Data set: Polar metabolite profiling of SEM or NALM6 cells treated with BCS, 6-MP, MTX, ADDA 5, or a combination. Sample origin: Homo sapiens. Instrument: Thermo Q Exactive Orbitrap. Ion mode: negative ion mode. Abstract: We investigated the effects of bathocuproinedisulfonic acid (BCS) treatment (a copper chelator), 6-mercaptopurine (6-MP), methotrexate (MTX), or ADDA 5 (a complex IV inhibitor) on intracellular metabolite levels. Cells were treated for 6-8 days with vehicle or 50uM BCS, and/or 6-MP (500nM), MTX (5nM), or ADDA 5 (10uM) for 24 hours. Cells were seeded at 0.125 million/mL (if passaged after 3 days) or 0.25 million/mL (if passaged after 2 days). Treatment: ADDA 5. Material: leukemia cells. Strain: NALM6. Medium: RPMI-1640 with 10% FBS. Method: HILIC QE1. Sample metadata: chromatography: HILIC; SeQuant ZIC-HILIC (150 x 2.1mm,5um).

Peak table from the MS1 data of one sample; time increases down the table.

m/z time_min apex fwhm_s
382.064 9.54 2.4e6 3
227.961 9.54 2.4e6 6
190.036 9.54 2.2e6 16
437.019 9.54 2.2e6 6
119.035 9.54 2.1e6 6
338.074 9.54 2.0e6 4
294.084 9.54 1.8e6 4
161.009 9.54 1.8e6 15
277.057 9.54 1.7e6 6
80.965 9.54 1.7e6 13
440.999 9.54 1.7e6 5
184.025 9.54 1.7e6 11
335.017 9.54 1.6e6 6
129.030 9.54 1.6e6 6
88.004 9.54 1.5e6 23
122.025 9.54 1.4e6 15
140.035 9.54 1.4e6 19
421.025 9.54 1.4e6 6
438.983 9.54 1.4e6 4
116.035 9.54 1.4e6 16
72.993 9.54 1.3e6 10
193.036 9.54 1.3e6 27
379.033 9.54 1.2e6 6
382.966 9.54 1.2e6 6
320.063 9.54 1.1e6 3
129.024 9.54 1.1e6 8
481.040 9.54 1.1e6 5
166.015 9.54 1.1e6 16
147.036 9.54 1.1e6 6
381.543 9.54 1.0e6 5
366.971 9.54 1.0e6 11
339.057 9.54 9.8e5 3
341.073 9.54 9.4e5 6
381.049 9.54 9.0e5 4
453.994 9.54 8.9e5 6
363.039 9.54 8.5e5 6
129.024 9.54 8.4e5 8
74.025 9.54 8.0e5 16
141.019 9.54 7.3e5 16
321.047 9.54 7.1e5 6
303.036 9.54 7.0e5 6
426.024 9.54 6.9e5 6
364.053 9.54 6.7e5 5
615.015 9.54 6.7e5 4
76.970 9.54 6.7e5 6
293.176 9.54 6.0e5 3
116.983 9.54 5.9e5 8
350.975 9.54 5.8e5 6
456.994 9.54 5.8e5 6
157.014 9.54 5.8e5 29
152.035 9.54 5.6e5 19
602.988 9.54 5.4e5 6
364.991 9.54 5.1e5 11
347.042 9.54 5.0e5 5
229.977 9.54 4.9e5 3
276.073 9.54 4.8e5 5
335.043 9.54 4.7e5 5
351.094 9.54 4.3e5 4
156.030 9.54 4.3e5 15
631.011 9.54 4.3e5 4
95.980 9.54 4.2e5 8
439.035 9.54 4.2e5 6
295.068 9.54 4.2e5 5
112.004 9.54 4.2e5 13
277.018 9.54 4.1e5 4
125.025 9.54 4.1e5 15
276.988 9.54 4.1e5 6
185.987 9.54 4.1e5 18
130.015 9.54 4.0e5 10
366.068 9.54 4.0e5 7
415.038 9.57 6.0e6 8
110.025 9.57 4.4e6 16
138.020 9.57 3.3e6 19
183.971 9.57 3.2e6 6
302.052 9.57 3.1e6 6
106.996 9.57 2.9e6 6
88.988 9.57 2.3e6 18
123.999 9.57 1.7e6 15
109.041 9.57 1.2e6 23
114.020 9.57 1.1e6 27
112.988 9.57 1.0e6 15
155.993 9.57 1.0e6 15
154.981 9.57 9.8e5 11
98.025 9.57 8.1e5 15
113.025 9.57 8.1e5 8
138.986 9.57 7.8e5 15
185.010 9.57 7.8e5 6
152.981 9.57 7.5e5 8
86.025 9.57 7.3e5 16
170.010 9.57 6.1e5 19
83.025 9.57 5.9e5 15
110.991 9.57 5.5e5 13
134.047 9.57 5.5e5 19
168.013 9.57 5.5e5 18
142.015 9.57 5.1e5 19
153.031 9.57 4.8e5 18
169.014 9.57 4.8e5 19
96.009 9.57 4.7e5 8
168.984 9.57 4.7e5 16
233.012 9.57 4.5e5 6
167.005 9.57 4.4e5 15
165.067 9.57 4.3e5 18
266.999 9.57 4.0e5 4
85.004 9.59 1.4e6 11
129.039 9.59 8.7e5 10
323.063 9.59 6.4e5 6
377.018 9.59 6.1e5 5
223.025 9.59 6.0e5 6
222.041 9.59 5.4e5 3
459.000 9.59 5.1e5 5
379.966 9.59 4.7e5 5
283.265 9.59 4.7e5 6
435.079 9.59 4.5e5 8
229.012 9.59 4.1e5 5
144.007 9.62 2.2e6 11
128.012 9.62 1.6e6 11
245.972 9.65 6.6e6 3
391.033 9.65 6.3e6 3
422.027 9.65 6.2e6 3
578.961 9.65 4.7e6 8
406.032 9.65 4.6e6 4
306.986 9.65 4.5e6 5
130.023 9.65 3.7e6 6
424.043 9.65 3.3e6 4
257.982 9.65 2.9e6 6
368.009 9.65 2.4e6 3
227.961 9.65 2.4e6 4
201.004 9.65 2.2e6 13
228.997 9.65 2.2e6 4
408.048 9.65 1.9e6 4
390.037 9.65 1.8e6 3
382.966 9.65 1.1e6 3
277.944 9.65 1.1e6 3
277.057 9.65 1.1e6 4
379.033 9.65 1.1e6 5
255.233 9.65 1.1e6 6
426.058 9.65 8.2e5 4
294.084 9.65 7.8e5 5
440.999 9.65 7.6e5 4
323.063 9.65 7.5e5 5
305.052 9.65 7.2e5 10
197.003 9.65 7.1e5 19
481.040 9.65 6.7e5 3
421.025 9.65 6.5e5 3
137.036 9.65 6.5e5 19
426.023 9.65 6.5e5 4
428.058 9.65 6.3e5 4
453.995 9.65 6.1e5 3
438.983 9.65 5.5e5 3
308.981 9.65 5.0e5 4
172.958 9.65 5.0e5 11
335.027 9.65 4.9e5 5
194.046 9.65 4.9e5 19
223.025 9.65 4.9e5 5
339.057 9.65 4.7e5 4
458.041 9.65 4.7e5 9
169.008 9.65 4.6e5 16
135.057 9.65 4.5e5 11
229.977 9.65 4.3e5 6
381.049 9.65 4.2e5 6
229.012 9.65 4.0e5 3
382.064 9.68 1.1e6 3
338.074 9.68 7.3e5 4
180.028 9.68 7.3e5 11
179.056 9.78 6.6e6 6
302.052 9.78 6.0e6 4
363.002 9.78 5.9e6 6
306.986 9.78 5.8e6 3
395.028 9.78 4.9e6 4
392.017 9.78 3.9e6 4
409.044 9.78 3.4e6 3
391.034 9.78 3.1e6 3
245.972 9.78 3.0e6 3
257.982 9.78 2.9e6 4
376.021 9.78 2.3e6 4
335.017 9.78 1.8e6 4
381.982 9.78 1.7e6 4
227.961 9.78 1.6e6 4
379.966 9.78 1.5e6 4
382.064 9.78 1.5e6 4
335.976 9.78 1.5e6 4
320.063 9.78 1.3e6 4
294.084 9.78 1.1e6 4
394.032 9.78 1.1e6 4
367.053 9.78 9.9e5 4
228.997 9.78 9.4e5 4
408.048 9.78 9.1e5 3
338.074 9.78 8.7e5 5
365.037 9.78 8.1e5 4
321.027 9.78 7.5e5 4
399.042 9.78 7.5e5 5
255.233 9.78 7.1e5 3
333.060 9.78 7.1e5 4
266.982 9.78 5.7e5 5
364.992 9.78 5.6e5 3
293.177 9.78 4.9e5 4
259.023 9.78 4.9e5 4
229.977 9.78 4.8e5 4
364.053 9.78 4.7e5 5
292.068 9.78 4.3e5 4
